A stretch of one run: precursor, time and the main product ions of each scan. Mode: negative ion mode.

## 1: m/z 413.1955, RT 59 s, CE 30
mass/charge	rel. int.
137.934	24
139.112	32
145.062	28
171.102	62
201.113	62
211.134	77
229.145	41
287.126	25
329.233	1000

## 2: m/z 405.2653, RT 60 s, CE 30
mass/charge	rel. int.
78.959	95
96.960	40
99.954	29
135.990	36
148.813	56
148.820	99
148.828	138
148.837	151
148.844	112
148.852	75
154.062	214
212.151	35
257.178	37
329.234	52
342.831	34
391.023	34
405.265	1000

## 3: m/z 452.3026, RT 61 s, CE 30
mass/charge	rel. int.
87.984	108
95.025	156
121.157	110
329.233	293
349.836	116
406.268	1000
421.163	128

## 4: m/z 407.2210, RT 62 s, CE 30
mass/charge	rel. int.
78.959	950
79.969	67
96.970	1000
117.159	78
123.868	64
148.808	106
148.817	127
148.826	203
148.836	328
148.845	166
148.854	110
148.863	67
407.220	78

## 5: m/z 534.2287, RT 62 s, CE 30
mass/charge	rel. int.
100.933	1000
115.920	23
152.996	23
158.975	497

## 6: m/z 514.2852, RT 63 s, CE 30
mass/charge	rel. int.
100.934	129
111.103	22
118.051	38
139.007	117
154.062	53
158.975	62
252.933	26
256.896	22
260.781	29
349.971	24
373.371	26
379.154	26
395.244	38
514.285	1000

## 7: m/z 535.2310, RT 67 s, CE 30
mass/charge	rel. int.
100.934	1000
101.934	442
104.885	60
139.007	64
146.846	40
148.808	47
148.813	67
148.819	89
148.825	74
148.831	224
148.838	94
148.843	101
148.849	75
148.855	69
158.976	408
159.975	183
256.854	38
494.814	39
505.592	38
513.702	44

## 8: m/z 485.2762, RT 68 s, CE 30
mass/charge	rel. int.
89.024	1000
112.112	28
112.985	133
118.876	33
147.066	37
154.062	45
177.077	73
186.987	31
211.087	29
277.180	80
395.243	790
449.311	31

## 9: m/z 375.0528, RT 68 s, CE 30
mass/charge	rel. int.
78.959	901
96.992	263
96.996	89
105.017	133
133.012	164
135.008	125
152.984	108
155.014	564
160.868	101
173.798	103
175.020	385
189.051	103
189.075	128
211.006	164
231.012	744
259.237	100
286.228	97
309.041	747
313.911	101
329.048	1000
329.235	114
345.953	102

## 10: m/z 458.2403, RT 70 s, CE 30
mass/charge	rel. int.
77.915	179
81.961	199
100.933	355
124.974	243
148.808	233
148.819	457
148.825	466
148.831	1000
148.838	522
148.843	460
148.849	497
148.861	262
154.062	516
207.789	193
226.920	227
244.032	370
259.821	238
296.231	791
314.712	191
322.948	194
379.954	216
407.203	221

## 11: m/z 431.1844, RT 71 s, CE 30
mass/charge	rel. int.
147.066	89
177.077	108
177.179	48
217.233	59
231.264	54
241.760	66
277.181	140
293.212	65
311.223	783
355.168	362
385.178	309
395.244	1000
431.184	80

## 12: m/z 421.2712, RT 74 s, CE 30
mass/charge	rel. int.
75.109	88
93.906	85
116.984	96
127.051	1000
133.870	89
145.062	863
154.062	112
219.147	90
223.149	94
229.989	103
261.776	86
263.703	91
359.271	162
375.247	262
421.271	688

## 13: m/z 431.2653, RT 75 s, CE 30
mass/charge	rel. int.
117.040	88
122.025	107
234.911	99
293.212	136
311.223	1000
355.168	847
385.178	584
395.244	749
406.110	90

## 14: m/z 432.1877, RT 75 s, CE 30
mass/charge	rel. int.
146.018	543
174.863	535
274.884	645
312.225	1000
337.031	687
348.397	588
356.171	702
396.247	739

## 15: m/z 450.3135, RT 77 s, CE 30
mass/charge	rel. int.
144.936	56
211.105	63
313.239	251
314.242	164
336.223	102
354.026	70
450.313	1000

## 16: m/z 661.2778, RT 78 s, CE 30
mass/charge	rel. int.
78.959	136
123.139	21
152.996	1000
171.006	564
223.001	42
227.033	39
241.012	98
277.217	238
279.233	108
307.002	29
315.049	169
433.236	118
471.408	22
473.374	23
555.373	21
593.274	453
661.276	31

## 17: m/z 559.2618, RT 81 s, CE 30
mass/charge	rel. int.
98.081	28
127.051	61
145.061	40
154.062	45
186.931	32
245.901	30
423.287	1000
423.312	21
475.268	44
489.196	33

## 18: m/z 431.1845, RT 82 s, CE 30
mass/charge	rel. int.
80.885	655
81.047	627
108.943	524
311.223	1000
369.245	733
393.259	776
395.244	771

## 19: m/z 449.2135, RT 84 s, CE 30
mass/charge	rel. int.
96.960	52
102.048	26
102.905	27
112.985	377
129.092	51
137.024	29
192.820	31
193.792	25
201.113	40
223.095	244
297.153	114
299.199	36
313.239	1000
317.210	152
335.221	354
342.659	30
381.224	52
441.717	31

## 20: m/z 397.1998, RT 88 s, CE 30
mass/charge	rel. int.
80.909	27
111.001	26
114.865	27
127.051	40
127.122	22
129.092	38
143.108	23
145.061	65
171.102	38
183.139	51
201.113	276
248.879	23
255.287	22
277.218	34
277.767	26
295.228	69
301.798	25
313.217	51
313.238	1000

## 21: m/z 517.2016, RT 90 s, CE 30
mass/charge	rel. int.
96.011	70
112.985	658
126.905	127
223.095	302
277.218	118
278.220	182
310.034	72
313.238	1000
317.211	165
335.220	472
375.229	93
381.226	124
449.408	85

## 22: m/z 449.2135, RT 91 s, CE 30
mass/charge	rel. int.
112.985	320
193.977	42
201.113	50
223.095	555
251.202	186
252.205	545
299.199	58
313.239	1000
317.210	161
335.220	332
354.691	52

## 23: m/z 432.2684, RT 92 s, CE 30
mass/charge	rel. int.
83.965	388
112.985	490
152.996	1000
236.838	496
241.178	448
266.850	423
294.216	866

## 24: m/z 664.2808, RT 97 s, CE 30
mass/charge	rel. int.
90.937	30
92.061	29
106.090	33
152.996	532
153.999	71
223.001	79
241.012	167
242.016	47
279.234	179
280.236	212
315.048	199
316.052	107
370.348	31
407.012	31
411.309	34
595.286	47
596.292	1000

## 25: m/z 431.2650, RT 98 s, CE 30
mass/charge	rel. int.
78.959	64
82.060	26
128.103	27
152.996	1000
171.007	60
219.005	31
293.212	85

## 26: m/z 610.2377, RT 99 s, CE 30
mass/charge	rel. int.
78.089	21
132.964	21
148.814	35
148.821	53
148.828	72
148.836	87
148.843	51
148.850	46
148.858	26
148.871	25
152.996	415
205.982	25
214.048	22
262.010	107
277.217	1000
280.021	111
455.218	155
474.263	242
542.251	517

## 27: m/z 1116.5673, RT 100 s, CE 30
mass/charge	rel. int.
152.996	537
215.064	29
223.001	73
241.012	117
279.233	279
315.049	263
319.009	33
426.923	35
433.237	52
521.383	34
595.289	1000
873.519	31

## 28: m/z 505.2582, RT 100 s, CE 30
mass/charge	rel. int.
78.959	22
152.996	80
209.083	23
219.074	21
226.021	23
251.773	23
277.217	1000
318.900	28
335.844	21
505.258	45

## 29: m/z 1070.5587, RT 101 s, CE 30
mass/charge	rel. int.
85.086	22
152.996	439
171.006	30
203.097	22
223.001	53
241.012	170
254.190	22
279.233	340
315.049	261
337.264	26
353.245	28
428.659	30
567.731	24
595.289	1000
670.664	30
719.946	26
824.227	26
853.892	30

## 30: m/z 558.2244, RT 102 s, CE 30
mass/charge	rel. int.
78.959	21
152.996	286
176.796	21
214.049	29
277.217	1000
277.984	41
295.994	23
474.263	46
558.225	59

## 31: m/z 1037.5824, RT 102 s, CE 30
mass/charge	rel. int.
78.959	42
152.996	1000
171.007	71
433.236	601
520.269	157

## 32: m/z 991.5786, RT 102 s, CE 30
mass/charge	rel. int.
214.048	26
277.217	1000
474.263	135

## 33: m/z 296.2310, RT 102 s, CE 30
mass/charge	rel. int.
194.077	12
252.205	169
252.241	14
278.221	190
296.231	1000

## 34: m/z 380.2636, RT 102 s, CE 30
mass/charge	rel. int.
127.051	808
128.054	194
145.062	944
146.065	288
194.834	153
300.828	166
312.173	1000
318.264	638
380.263	406

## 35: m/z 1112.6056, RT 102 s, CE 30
mass/charge	rel. int.
148.808	53
148.817	117
148.825	110
148.834	226
148.843	99
148.851	94
148.859	57
152.996	489
205.996	39
223.002	60
241.012	129
279.233	313
315.049	166
345.018	40
410.811	41
574.982	43
595.289	1000
608.539	44
691.810	44
829.402	53
896.771	40

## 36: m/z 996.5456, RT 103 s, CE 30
mass/charge	rel. int.
78.959	41
152.996	1000
153.999	64
171.006	61
433.236	368
434.239	257
520.268	62
521.272	90

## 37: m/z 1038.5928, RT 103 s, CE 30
mass/charge	rel. int.
78.959	59
118.016	25
152.996	1000
153.999	53
166.072	33
171.006	66
177.202	28
198.036	26
407.168	29
433.236	464
434.240	296
490.773	28
520.269	120
521.273	92
610.480	33
635.029	35
702.480	27
888.457	29
958.103	28

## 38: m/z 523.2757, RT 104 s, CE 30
mass/charge	rel. int.
78.959	49
116.928	27
134.895	23
152.996	1000
153.999	293
155.000	650
156.004	100
171.006	79
173.011	24
279.748	21
288.757	28
434.241	41
435.243	50
436.245	186

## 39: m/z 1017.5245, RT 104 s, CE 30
mass/charge	rel. int.
152.996	1000
183.107	39
200.187	39
277.217	129
357.694	36
408.234	57
408.262	46
433.236	464
455.219	68
520.267	119
542.250	331

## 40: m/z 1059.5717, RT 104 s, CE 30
mass/charge	rel. int.
79.060	45
96.918	47
152.995	198
175.901	61
200.782	45
214.931	56
220.103	58
230.939	49
241.853	51
267.211	47
274.237	67
277.217	1000
280.021	76
284.295	55
334.111	47
346.822	53
455.218	57
463.804	52
474.262	481
542.250	433
657.395	56
691.879	55
995.658	60
1001.955	63

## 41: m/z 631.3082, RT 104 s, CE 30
mass/charge	rel. int.
112.986	1000
129.043	61
148.812	87
148.822	177
148.832	247
148.842	107
148.853	91
148.863	55
148.872	64
148.882	62
277.216	130
278.221	193
315.254	493
585.007	60

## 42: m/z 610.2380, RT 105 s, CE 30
mass/charge	rel. int.
152.996	219
205.983	23
214.049	37
262.010	47
277.217	1000
280.020	40
455.218	74
474.262	239
474.298	22
542.250	272

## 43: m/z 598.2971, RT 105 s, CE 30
mass/charge	rel. int.
79.074	57
152.996	845
153.999	176
155.000	340
223.001	81
225.005	83
241.012	133
243.016	187
252.158	66
277.217	74
279.233	322
280.237	505
281.239	277
282.242	211
315.050	159
317.054	351
318.057	128
325.102	69
360.856	65
407.136	66
491.959	75
511.210	74
598.298	1000

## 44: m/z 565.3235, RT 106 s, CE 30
mass/charge	rel. int.
90.966	46
100.934	838
149.823	49
158.975	550
191.792	45
212.214	45
277.217	483
278.221	1000
279.224	543
280.226	509
408.391	45
437.180	48
505.304	149

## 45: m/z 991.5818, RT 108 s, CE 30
mass/charge	rel. int.
196.037	25
214.049	20
277.217	1000
474.263	166

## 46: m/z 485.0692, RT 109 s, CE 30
mass/charge	rel. int.
96.992	122
105.018	66
152.984	116
156.959	80
218.958	73
228.981	59
230.978	615
232.974	149
239.003	97
240.999	493
248.989	972
250.985	99
257.014	89
259.010	264
268.993	299
279.015	80
289.000	672
307.011	1000
309.006	509
311.932	63
327.017	691
347.022	231
367.028	929
387.035	558
407.382	64
421.202	66
439.211	77
449.030	137

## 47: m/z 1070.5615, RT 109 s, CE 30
mass/charge	rel. int.
106.985	49
132.132	50
132.903	50
146.020	47
152.996	396
182.982	61
241.011	148
279.233	223
315.049	162
370.899	50
384.053	48
389.116	51
407.072	56
539.758	56
595.289	1000

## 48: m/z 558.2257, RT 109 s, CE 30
mass/charge	rel. int.
84.030	22
84.868	25
148.813	34
148.821	66
148.829	103
148.838	91
148.847	73
148.856	49
148.864	43
152.973	24
152.996	326
185.168	24
277.217	1000
277.984	28
279.911	27
295.995	35
325.773	23
382.908	22
451.761	26
474.263	75
508.207	25
558.223	43

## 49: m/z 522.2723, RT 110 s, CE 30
mass/charge	rel. int.
78.959	33
152.996	1000
153.999	220
155.000	278
171.006	52
433.238	27
434.240	42
435.242	213

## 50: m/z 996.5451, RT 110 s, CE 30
mass/charge	rel. int.
78.959	64
152.996	1000
153.999	51
171.006	77
197.914	30
433.236	375
434.240	319
472.305	31
479.872	31
520.271	96
521.274	100
695.359	32

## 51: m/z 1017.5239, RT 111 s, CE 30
mass/charge	rel. int.
110.941	59
152.996	1000
187.832	59
220.131	64
277.217	120
280.021	80
361.922	71
433.236	543
455.216	83
542.251	369
555.028	76

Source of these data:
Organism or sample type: Helicoverpa armigera
Mass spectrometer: Thermo Fusion Tribrid Orbitrap
Method: negative mode
Time: late response (48 h)
Material: whole larvae
Treatment: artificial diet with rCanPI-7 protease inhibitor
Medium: artificial diet
Sample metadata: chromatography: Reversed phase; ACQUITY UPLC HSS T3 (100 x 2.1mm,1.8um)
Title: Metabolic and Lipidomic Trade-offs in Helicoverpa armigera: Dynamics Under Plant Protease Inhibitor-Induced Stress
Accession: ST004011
